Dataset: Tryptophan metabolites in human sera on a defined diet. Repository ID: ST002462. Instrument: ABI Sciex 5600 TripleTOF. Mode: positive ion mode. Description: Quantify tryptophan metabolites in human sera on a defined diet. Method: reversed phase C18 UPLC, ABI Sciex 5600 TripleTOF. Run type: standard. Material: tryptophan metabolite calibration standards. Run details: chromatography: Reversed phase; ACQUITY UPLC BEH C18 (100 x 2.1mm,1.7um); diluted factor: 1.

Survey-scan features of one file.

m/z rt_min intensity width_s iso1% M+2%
234.118 3.41 1.9e2 12 - -
351.348 3.41 1.8e2 14 - -
367.348 3.41 1.8e2 25 - -
384.352 3.41 1.7e2 34 - -
373.145 3.41 1.6e2 28 - -
229.242 3.41 1.6e2 55 - -
196.936 3.41 1.6e2 30 - -
290.893 3.41 1.4e2 44 - -
453.845 3.41 1.4e2 14 - -
223.195 3.41 1.3e2 25 - -
247.919 3.41 1.3e2 44 - -
215.921 3.41 1.1e2 25 - -
240.209 3.41 1.0e2 30 - -
200.098 3.41 9.7e1 28 - -
163.093 3.41 9.6e1 34 - -
237.941 3.41 9.5e1 44 - -
188.078 3.41 9.3e1 18 - -
141.178 3.41 8.8e1 28 - -
174.094 3.41 8.1e1 23 - -
359.337 3.41 7.7e1 25 - -
255.264 3.41 7.6e1 21 - -
121.076 3.41 7.1e1 39 - -
133.979 3.41 6.3e1 41 - -
81.040 3.41 5.7e1 34 - -
126.105 3.41 5.2e1 23 - -
97.110 3.41 5.0e1 25 - -
171.098 3.49 2.0e2 25 - -
239.117 3.49 2.0e2 21 - -
246.893 3.49 2.0e2 23 - -
239.267 3.49 1.3e2 21 - -
167.125 3.49 1.2e2 62 - -
189.977 3.49 1.1e2 23 - -
213.147 3.49 9.5e1 14 - -
265.900 3.49 9.3e1 28 - -
178.144 3.49 9.3e1 25 - -
207.133 3.49 9.0e1 21 - -
160.114 3.49 8.2e1 39 - -
192.160 3.49 7.6e1 30 - -
223.972 3.49 6.3e1 21 - -
226.984 3.49 5.1e1 16 - -
214.921 3.53 1.3e2 14 - -
132.976 3.53 1.3e2 48 - -
141.110 3.53 8.6e1 18 - -
147.060 3.53 8.5e1 25 - -
197.923 3.53 7.6e1 18 - -
243.994 3.57 2.4e2 11 - -
245.885 3.57 1.7e2 44 - -
102.022 3.57 1.2e2 48 - -
142.099 3.57 1.1e2 12 - -
172.151 3.57 1.1e2 32 - -
105.044 3.57 9.6e1 9 - -
158.480 3.57 9.0e1 12 - -
135.940 3.57 8.7e1 78 - -
260.918 3.57 8.6e1 16 - -
111.127 3.57 7.5e1 25 - -
135.131 3.57 7.2e1 23 - -
133.115 3.57 7.2e1 14 - -
83.091 3.57 4.1e1 18 - -
181.110 3.61 1.7e2 21 - -
263.894 3.61 1.2e2 23 - -
153.071 3.61 1.1e2 37 - -
464.496 3.61 9.2e1 16 - -
197.982 3.61 8.6e1 32 - -
125.109 3.61 6.6e1 37 - -
169.105 3.61 5.8e1 25 - -
209.139 3.61 5.2e1 14 - -
99.089 3.61 5.2e1 16 - -
185.135 3.61 4.6e1 18 - -
88.083 3.61 4.6e1 37 - -
165.109 3.64 1.2e2 18 - -
215.916 3.64 9.6e1 18 - -
199.126 3.64 7.9e1 16 - -
120.093 3.68 6.7e1 25 - -
150.144 3.68 5.2e1 25 - -
148.111 3.72 9.1e1 44 - -
184.980 3.72 7.9e1 46 - -
157.100 3.76 2.3e2 16 - -
227.165 3.76 8.0e1 37 - -
214.134 3.76 6.0e1 16 - -
183.125 3.80 2.1e2 14 - -
115.098 3.80 2.0e2 14 - -
245.914 3.80 1.8e2 28 - -
138.993 3.80 1.7e2 23 - -
139.125 3.80 1.5e2 44 - -
219.923 3.80 1.4e2 37 - -
81.076 3.80 1.4e2 18 - -
143.004 3.80 1.3e2 48 - -
191.126 3.80 1.2e2 18 - -
135.093 3.80 9.7e1 30 - -
108.971 3.80 9.5e1 46 - -
189.147 3.80 9.4e1 21 - -
129.967 3.80 8.2e1 18 - -
190.129 3.80 7.3e1 23 - -
116.117 3.80 5.7e1 18 - -
64.002 3.84 2.4e2 16 - -
59.053 3.84 2.2e2 18 - -
172.996 3.84 2.2e2 32 - -
124.098 3.84 1.4e2 25 - -
99.052 3.84 1.4e2 16 - -
143.950 3.84 1.1e2 60 - -
